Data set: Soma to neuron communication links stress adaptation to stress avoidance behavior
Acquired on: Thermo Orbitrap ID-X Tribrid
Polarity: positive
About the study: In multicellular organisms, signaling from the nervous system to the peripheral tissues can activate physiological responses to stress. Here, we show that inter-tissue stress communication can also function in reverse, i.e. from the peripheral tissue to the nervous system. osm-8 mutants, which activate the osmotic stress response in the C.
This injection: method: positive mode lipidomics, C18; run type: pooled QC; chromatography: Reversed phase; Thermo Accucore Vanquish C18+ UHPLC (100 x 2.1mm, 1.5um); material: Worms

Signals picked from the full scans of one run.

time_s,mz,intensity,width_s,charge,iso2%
708,1388.1279,5.6e5,9,1,39
708,405.4454,4.4e5,9,1,-
708,1421.1175,3.1e5,8,1,86
708,840.7177,2.6e5,14,1,-
708,423.4561,1.6e5,8,-,-
709,732.5543,5.0e5,11,1,-
709,1499.1748,4.9e5,11,-,-
709,867.6412,3.2e5,14,-,-
711,753.5782,9.5e5,9,1,-
711,753.5682,7.4e5,12,1,-
711,830.5669,7.1e5,14,1,-
711,753.6701,4.8e5,9,-,-
711,753.6833,2.0e5,9,-,-
711,808.5349,1.9e5,11,-,-
711,854.7331,1.6e5,11,1,-
711,1141.4090,1.5e5,6,2,-
713,764.6045,4.2e5,9,2,-
713,751.6012,3.1e5,11,-,-
713,791.5687,1.8e5,12,-,-
713,792.0908,1.7e5,9,2,-
713,870.7296,1.5e5,12,-,-
714,680.5250,8.1e5,9,1,13
714,866.6378,5.2e5,14,-,-
714,819.5878,1.9e5,8,-,-
716,1469.1286,3.0e5,11,1,46
717,582.4730,2.9e5,6,1,-
717,630.5094,2.6e5,9,1,-
719,728.5225,1.6e6,9,1,12
719,738.5045,2.0e5,9,1,-
719,807.5894,1.7e5,8,-,-
719,522.4879,1.6e5,6,-,-
720,868.6534,1.8e6,14,1,16
720,832.5823,1.7e6,15,1,-
720,1488.1002,4.4e5,8,1,50
720,1432.0380,1.9e5,8,1,41
722,810.6401,3.5e5,9,-,-
722,1458.0527,3.5e5,8,1,44
722,779.6273,1.6e5,11,1,-
722,827.5913,1.6e5,8,1,-
725,880.6534,1.3e6,12,1,15
725,844.5820,1.2e6,12,1,17
725,1484.0685,6.1e5,8,1,46
726,764.5199,4.3e5,9,1,-
726,1446.0531,3.1e5,9,1,46
728,780.5900,6.3e5,9,1,10
728,1476.1001,4.3e5,8,-,-
728,524.5038,2.0e5,8,1,-
728,1478.1067,1.9e5,8,1,-
729,766.5383,4.8e5,9,1,-
729,792.6221,2.7e5,9,1,-
729,731.6061,2.5e5,11,1,-
729,757.5553,1.8e5,9,-,-
732,436.3421,5.7e5,11,1,-
732,782.5691,4.0e5,9,-,-
732,364.2330,3.3e5,15,-,-
732,404.2643,3.1e5,12,1,-
732,390.2487,3.0e5,17,1,-
732,350.2174,2.9e5,15,-,-
732,448.2905,2.8e5,14,1,-
732,413.2662,2.4e5,9,1,-
732,408.2592,2.4e5,14,-,-
732,392.2644,2.3e5,12,-,-
732,360.2381,2.2e5,15,-,-
732,352.2330,2.0e5,9,-,-
732,388.2695,2.0e5,14,-,-
732,464.2854,1.9e5,12,-,-
732,462.3061,1.8e5,11,-,-
732,422.2748,1.5e5,9,-,-
732,818.5674,1.5e5,9,-,-
734,806.5685,3.2e5,11,1,-
734,420.2592,3.1e5,15,-,-
734,334.2224,2.5e5,15,-,-
734,432.2955,2.0e5,17,-,-
734,596.5402,1.8e5,6,-,-
734,551.4822,1.7e5,8,-,-
734,418.2799,1.7e5,24,-,-
735,768.5513,6.9e5,8,1,-
735,804.6225,5.2e5,8,1,-
735,466.4618,3.2e5,8,-,-
735,770.5697,2.2e5,18,-,-
737,834.6007,1.2e6,9,1,-
737,738.5039,2.2e5,9,1,-
737,780.5539,2.0e5,11,1,-
737,1462.0840,1.9e5,6,1,-
740,1488.0996,1.7e6,9,1,43
740,1476.0999,4.7e5,9,1,53
740,772.6575,2.9e5,11,1,-
741,859.6889,3.9e5,15,1,17
741,1169.3647,3.5e5,9,2,-
741,773.5276,2.2e5,14,-,-
741,889.7001,2.0e5,17,1,-
743,773.5414,7.1e5,11,1,-
743,783.5757,7.0e5,11,2,-
743,730.5379,6.7e5,9,1,-
743,772.6444,5.8e5,11,1,18
743,773.6238,4.9e5,9,-,-
743,668.6183,3.2e5,11,1,-
743,772.5112,2.5e5,11,-,-
743,772.6703,2.4e5,9,2,-
743,873.7058,1.9e5,17,1,-
